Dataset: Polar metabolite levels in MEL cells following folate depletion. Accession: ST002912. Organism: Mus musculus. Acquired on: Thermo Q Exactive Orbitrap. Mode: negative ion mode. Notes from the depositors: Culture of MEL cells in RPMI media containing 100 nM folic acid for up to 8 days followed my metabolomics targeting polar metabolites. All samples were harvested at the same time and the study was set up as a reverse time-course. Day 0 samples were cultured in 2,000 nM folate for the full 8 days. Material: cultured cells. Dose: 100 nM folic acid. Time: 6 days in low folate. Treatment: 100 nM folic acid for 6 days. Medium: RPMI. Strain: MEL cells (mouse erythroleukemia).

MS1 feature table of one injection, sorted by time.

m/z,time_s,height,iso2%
221.083,472,4.3e4,-
341.074,472,3.9e4,-
216.016,472,3.6e4,-
348.030,474,1.5e5,-
245.044,474,9.0e4,-
830.101,474,6.1e4,-
322.051,474,5.7e4,-
121.041,474,5.1e4,-
238.128,474,4.9e4,-
147.067,474,4.9e4,-
323.063,474,4.7e4,-
423.042,474,4.7e4,-
325.167,474,4.6e4,-
171.030,474,3.9e4,-
159.067,474,3.6e4,-
393.537,474,3.5e4,-
215.093,474,3.2e4,-
127.015,474,3.0e4,-
312.009,474,2.9e4,-
234.043,474,2.8e4,-
242.962,474,2.4e4,-
122.968,476,2.0e5,-
313.005,476,1.3e5,-
344.037,476,1.1e5,-
248.701,476,9.5e4,-
127.040,476,8.6e4,-
259.005,476,8.6e4,-
381.544,476,7.7e4,-
145.051,476,6.3e4,-
125.900,476,6.1e4,-
282.253,476,4.3e4,-
100.988,476,4.0e4,-
185.082,476,3.7e4,-
194.906,476,3.6e4,-
215.020,476,3.5e4,-
820.577,476,3.4e4,-
242.104,476,3.2e4,-
227.093,476,2.9e4,-
114.056,479,4.7e5,-
425.059,479,2.6e5,-
